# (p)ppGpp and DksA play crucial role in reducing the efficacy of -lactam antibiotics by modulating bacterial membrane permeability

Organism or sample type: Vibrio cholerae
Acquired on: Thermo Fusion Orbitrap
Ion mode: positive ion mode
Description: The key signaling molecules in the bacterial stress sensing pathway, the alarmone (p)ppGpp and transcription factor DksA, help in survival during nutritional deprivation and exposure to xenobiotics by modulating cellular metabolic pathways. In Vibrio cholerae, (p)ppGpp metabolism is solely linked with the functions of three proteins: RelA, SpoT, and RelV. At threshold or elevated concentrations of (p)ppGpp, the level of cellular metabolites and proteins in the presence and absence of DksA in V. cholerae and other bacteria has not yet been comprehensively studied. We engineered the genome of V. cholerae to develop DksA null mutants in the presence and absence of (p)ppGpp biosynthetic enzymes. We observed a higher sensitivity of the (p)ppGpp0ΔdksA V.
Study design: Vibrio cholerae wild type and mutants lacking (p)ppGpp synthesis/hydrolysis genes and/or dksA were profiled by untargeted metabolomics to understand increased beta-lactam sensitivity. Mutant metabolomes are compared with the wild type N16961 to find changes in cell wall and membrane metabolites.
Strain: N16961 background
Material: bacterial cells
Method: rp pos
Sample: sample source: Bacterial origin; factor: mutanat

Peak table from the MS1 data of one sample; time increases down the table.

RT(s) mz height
636 650.476 3.0e4
636 553.390 2.8e4
636 319.224 1.9e4
636 704.958 1.4e4
636 559.517 1.3e4
636 650.556 1.3e4
636 357.740 7.5e3
637 465.261 3.3e4
637 431.155 2.7e4
637 472.397 1.9e4
637 257.190 1.0e4
637 353.266 8.7e3
639 355.215 3.2e4
639 415.183 2.2e4
639 330.210 1.4e4
639 401.167 1.2e4
639 417.216 9.4e3
641 736.541 1.8e4
641 998.649 1.8e4
641 253.216 1.7e4
641 205.195 1.2e4
641 493.859 1.1e4
641 431.179 1.1e4
641 433.156 1.0e4
641 693.456 9.4e3
641 716.457 8.5e3
641 684.563 7.5e3
641 273.221 7.2e3
643 307.190 3.0e4
643 312.326 2.8e4
643 329.172 2.5e4
643 514.651 1.4e4
643 664.702 1.4e4
643 664.332 1.0e4
643 89.060 7.4e3
644 359.709 2.9e4
644 703.452 2.9e4
644 704.457 2.3e4
644 708.473 1.5e4
644 691.951 1.3e4
644 825.526 1.3e4
644 710.991 9.4e3
644 353.241 7.5e3
644 313.199 7.4e3
644 688.713 7.3e3
644 120.980 6.4e3
646 695.465 3.1e4
646 323.219 1.6e4
646 711.970 1.6e4
646 664.277 1.6e4
648 355.734 3.3e4
648 371.709 1.9e4
648 764.417 1.8e4
648 688.987 1.3e4
648 265.253 8.2e3
648 175.985 7.4e3
650 323.256 2.5e4
650 352.739 1.9e4
650 675.475 1.5e4
650 687.979 1.3e4
650 664.288 1.2e4
650 702.448 9.8e3
650 708.455 9.3e3
650 223.206 8.7e3
650 737.548 8.0e3
650 305.269 7.9e3
652 200.201 3.1e4
652 697.478 1.8e4
652 141.164 8.1e3
653 282.279 3.3e4
653 414.322 2.5e4
653 485.348 2.2e4
653 350.267 2.0e4
653 460.800 1.6e4
653 360.211 1.4e4
653 314.277 9.1e3
655 350.715 3.3e4
655 771.487 2.7e4
655 824.522 2.6e4
655 529.373 2.5e4
655 573.400 2.4e4
655 810.558 2.3e4
655 617.427 2.1e4
655 724.510 1.5e4
655 443.298 1.4e4
655 373.763 1.1e4
655 792.539 8.3e3
655 127.035 7.5e3
657 758.569 1.9e4
657 487.324 1.1e4
657 342.726 1.0e4
657 120.981 7.8e3
657 383.316 7.7e3
659 376.174 2.3e4
659 445.171 2.1e4
659 429.198 1.9e4
659 344.226 1.5e4
659 480.514 1.4e4
659 515.261 1.2e4
659 746.492 8.9e3
660 647.465 3.0e4
660 407.337 3.0e4
660 186.004 2.6e4
660 168.979 1.8e4
660 257.190 1.1e4
660 775.550 9.6e3
660 772.518 8.8e3
660 383.352 7.7e3
660 822.550 7.4e3
662 567.499 3.2e4
662 496.393 2.1e4
662 578.522 1.8e4
662 720.490 1.6e4
662 584.445 1.5e4
662 593.514 1.2e4
662 378.240 1.2e4
662 736.842 1.1e4
662 767.563 1.1e4
662 765.465 1.1e4
662 415.183 1.0e4
662 606.376 9.8e3
662 707.492 8.9e3
662 821.529 8.6e3
664 615.496 3.0e4
664 742.471 1.9e4
664 382.441 1.3e4
664 339.289 1.2e4
664 242.248 1.2e4
664 397.172 1.1e4
664 560.471 1.1e4
664 271.206 9.3e3
664 752.521 9.1e3
664 257.136 6.5e3
666 235.206 2.8e4
666 369.750 1.5e4
666 237.221 7.1e3
668 421.794 2.6e4
668 292.285 2.3e4
668 321.315 2.2e4
668 443.808 2.1e4
668 451.426 2.1e4
668 852.748 1.7e4
668 372.293 1.2e4
668 534.436 1.2e4
668 539.391 1.1e4
669 737.501 3.0e4
669 671.495 2.8e4
669 776.573 2.6e4
669 781.528 2.4e4
669 708.473 1.7e4
669 399.781 1.4e4
669 825.554 1.2e4
669 508.582 8.9e3
671 273.221 1.6e4
671 534.446 1.5e4
673 179.070 2.6e4
673 528.667 1.6e4
673 700.483 7.0e3
673 706.529 6.3e3
675 749.516 1.9e4
675 283.203 1.7e4
675 102.100 1.1e4
675 625.632 9.9e3
676 312.326 2.8e4
676 690.278 2.4e4
676 710.984 2.3e4
676 676.493 2.2e4
676 690.340 1.9e4
676 686.704 1.5e4
676 790.431 1.5e4
676 223.206 6.2e3
678 690.723 2.5e4
678 379.355 2.4e4
678 588.501 1.2e4
678 790.587 1.0e4
678 565.482 9.4e3
680 485.287 3.3e4
680 707.490 3.1e4
680 501.340 2.9e4
680 597.521 2.7e4
680 467.277 2.7e4
680 452.358 2.6e4
680 540.411 2.5e4
680 355.282 2.4e4
680 496.385 2.4e4
680 641.482 2.3e4
680 545.366 2.0e4
680 751.518 1.9e4
680 507.270 1.4e4
680 685.509 1.3e4
680 350.327 1.0e4
680 283.175 8.1e3
682 706.498 1.1e4
682 330.307 7.5e3
682 372.755 6.7e3
684 363.196 1.6e4
684 172.751 1.5e4
684 696.368 1.5e4
684 691.278 1.1e4
684 285.221 1.1e4
